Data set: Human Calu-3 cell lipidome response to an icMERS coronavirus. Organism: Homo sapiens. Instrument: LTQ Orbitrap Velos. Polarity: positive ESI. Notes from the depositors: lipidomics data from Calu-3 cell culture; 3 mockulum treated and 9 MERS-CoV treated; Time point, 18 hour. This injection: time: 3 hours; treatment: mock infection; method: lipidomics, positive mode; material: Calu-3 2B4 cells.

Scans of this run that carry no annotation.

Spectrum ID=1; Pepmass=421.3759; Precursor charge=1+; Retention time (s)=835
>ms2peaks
(376.3428 100)
(403.3130 43)
(336.3925 17)
(404.3887 14)
(377.4393 6)
(343.2079 6)
(321.2259 5)

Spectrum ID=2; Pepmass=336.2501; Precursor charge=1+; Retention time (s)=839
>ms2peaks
(318.2422 100)
(194.0292 43)
(165.0283 28)
(206.1559 25)
(291.2040 21)
(319.3343 20)
(164.0838 12)
(180.0227 12)
(220.1653 11)
(182.1199 10)

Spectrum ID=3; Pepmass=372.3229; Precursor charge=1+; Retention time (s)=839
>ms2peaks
(313.2368 100)
(195.0362 30)
(283.2619 22)
(196.0393 21)
(211.2059 17)
(144.1021 10)
(170.9429 7)
(359.1296 6)
(95.0846 6)
(212.8744 5)

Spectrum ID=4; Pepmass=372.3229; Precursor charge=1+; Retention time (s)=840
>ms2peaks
(313.2272 100)
(356.1388 52)
(354.2970 42)
(355.2214 36)
(356.9538 17)
(211.1896 13)
(283.2484 10)
(260.1678 10)
(312.2608 9)
(314.2504 9)

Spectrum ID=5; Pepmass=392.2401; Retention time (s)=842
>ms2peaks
(308.1949 100)
(307.1842 48)
(374.2431 38)
(306.1811 15)
(290.1817 10)
(207.1125 8)
(224.1403 6)

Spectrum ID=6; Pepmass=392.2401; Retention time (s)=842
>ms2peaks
(374.2809 100)
(308.2155 40)
(290.1822 12)
(307.2281 11)

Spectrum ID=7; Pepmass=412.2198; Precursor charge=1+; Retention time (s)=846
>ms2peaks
(355.1499 100)
(356.1577 76)
(412.2199 71)
(313.1518 20)

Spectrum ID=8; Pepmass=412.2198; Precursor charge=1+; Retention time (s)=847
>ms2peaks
(356.1969 100)
(355.1841 39)
(369.3181 14)
(394.3039 10)
(313.2061 9)
(357.2405 8)
(395.3292 5)

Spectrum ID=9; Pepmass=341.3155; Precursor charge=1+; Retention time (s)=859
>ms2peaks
(105.0331 100)
(221.0959 73)
(128.9532 67)
(234.9146 19)
(147.0810 15)
(324.2283 15)
(165.1760 11)
(93.0519 11)
(100.0200 10)
(101.9384 10)

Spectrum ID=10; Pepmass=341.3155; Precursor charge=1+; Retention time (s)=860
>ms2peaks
(296.2553 100)
(323.3610 30)
(299.3361 22)
(281.1617 18)
(221.1237 13)
(278.1993 9)
(324.2607 6)
(247.1368 5)
(223.1261 5)
(237.1483 5)

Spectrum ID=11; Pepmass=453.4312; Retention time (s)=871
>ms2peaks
(227.2103 100)
(228.2006 54)
(226.1906 52)
(435.4546 13)
(312.2848 8)

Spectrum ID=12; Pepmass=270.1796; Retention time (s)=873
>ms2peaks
(253.1753 100)
(235.2613 65)
(234.2355 56)
(178.1997 13)
(242.2495 13)
(207.0208 11)
(217.1592 11)
(124.0745 11)
(198.1385 9)
(210.1753 8)

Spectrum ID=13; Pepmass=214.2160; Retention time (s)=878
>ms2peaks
(196.0225 100)
(197.1546 89)
(172.2034 38)
(116.1006 33)
(114.0198 15)
(185.1413 15)
(88.0971 13)
(178.1262 13)
(57.0497 10)
(158.1031 8)

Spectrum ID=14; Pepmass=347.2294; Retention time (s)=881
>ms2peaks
(206.0938 100)
(220.0648 86)
(234.0411 32)
(248.1133 18)
(329.2297 15)
(216.0887 7)
(287.1035 6)
(202.1637 6)
(300.3027 5)
(221.1205 5)

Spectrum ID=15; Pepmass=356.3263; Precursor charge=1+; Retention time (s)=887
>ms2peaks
(320.2556 100)
(286.0085 20)
(271.1832 19)
(121.0643 15)
(232.0808 12)
(165.0904 12)
(285.0075 11)
(267.9985 10)
(227.1292 8)
(175.0142 7)

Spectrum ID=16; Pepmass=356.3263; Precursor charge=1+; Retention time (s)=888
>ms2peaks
(320.2888 100)
(227.1570 76)
(339.1724 57)
(271.2735 19)
(288.2198 14)
(338.0282 12)
(321.2174 10)
(282.2216 6)
(311.2176 5)
(287.2252 4)

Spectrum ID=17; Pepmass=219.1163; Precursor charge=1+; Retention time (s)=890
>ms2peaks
(91.0082 100)
(141.0664 81)
(201.2076 37)
(163.1389 21)
(135.0772 19)
(83.0834 7)
(107.1436 7)
(108.9947 6)
(151.1233 6)
(144.9990 5)

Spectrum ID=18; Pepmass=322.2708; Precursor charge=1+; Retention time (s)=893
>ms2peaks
(305.2254 100)
(304.2906 99)
(198.0453 32)
(224.2765 20)
(262.1742 9)
(303.6718 9)
(263.1994 9)
(287.2919 8)
(286.3077 7)
(207.1257 7)

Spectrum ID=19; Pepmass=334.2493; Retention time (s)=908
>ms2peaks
(280.2631 100)
(245.2279 91)
(263.2379 91)
(220.1308 59)
(206.1173 43)
(149.0596 31)
(150.0625 31)
(161.0356 30)
(164.9237 29)
(151.0974 28)

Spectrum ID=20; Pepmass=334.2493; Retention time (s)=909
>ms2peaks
(280.2495 100)
(316.2513 62)
(298.2835 13)
(317.2356 10)
(281.0972 5)

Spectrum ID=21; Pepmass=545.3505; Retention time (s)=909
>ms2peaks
(184.0731 100)
(266.1358 56)
(185.0767 19)
(282.1348 8)
(336.9499 5)
(522.1461 5)
(239.0573 5)
(480.2472 5)
(360.0310 4)
(144.9873 4)

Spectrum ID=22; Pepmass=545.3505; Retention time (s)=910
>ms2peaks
(527.3752 100)
(184.0385 62)
(266.1535 49)
(528.3361 29)
(284.0637 29)
(282.1526 16)
(185.0801 12)
(529.3092 10)
(318.3625 8)
(301.1780 7)

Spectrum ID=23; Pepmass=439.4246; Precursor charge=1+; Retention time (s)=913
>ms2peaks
(226.2292 100)
(214.1657 63)
(421.4008 18)
(422.3082 9)
(379.2983 7)
(209.2260 6)
(367.2568 6)
(365.3036 5)

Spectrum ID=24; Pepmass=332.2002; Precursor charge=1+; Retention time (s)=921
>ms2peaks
(128.9536 100)
(119.0848 97)
(166.9859 71)
(314.2452 46)
(261.2237 44)
(315.2724 33)
(163.8692 32)
(315.2329 32)
(95.0851 32)
(229.2150 30)

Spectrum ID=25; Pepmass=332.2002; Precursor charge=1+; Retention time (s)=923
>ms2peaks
(315.2672 100)
(296.2485 50)
(314.3234 37)
(219.2391 21)
(279.3026 19)
(302.2571 14)
(272.2218 13)
(203.1132 13)
(297.3433 12)
(300.2809 11)

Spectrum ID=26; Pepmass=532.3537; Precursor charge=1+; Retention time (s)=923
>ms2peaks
(375.1715 100)
(431.2337 82)
(487.2965 32)
(532.3535 16)

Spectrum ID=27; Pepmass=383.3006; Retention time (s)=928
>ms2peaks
(365.3560 100)
(261.2003 59)
(323.2589 27)
(320.3438 22)
(309.3046 22)
(366.2899 15)
(324.1965 12)
(271.2139 10)
(243.1390 9)
(325.3841 9)

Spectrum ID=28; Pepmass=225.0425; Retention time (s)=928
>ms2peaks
(140.0389 100)
(161.2991 92)
(127.5902 88)

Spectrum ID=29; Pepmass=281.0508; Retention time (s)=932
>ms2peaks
(263.2406 100)
(264.2481 64)
(245.2426 38)
(246.2333 26)
(197.1649 5)
(155.0845 4)
(123.0754 4)
(179.1468 4)

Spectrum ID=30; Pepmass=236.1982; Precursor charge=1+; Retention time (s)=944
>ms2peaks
(194.9761 100)
(218.1216 15)
(180.2050 14)
(219.1110 10)
(110.1186 6)
(124.0607 6)
(209.1166 5)
(159.1452 4)
(151.0905 4)
(178.2293 4)
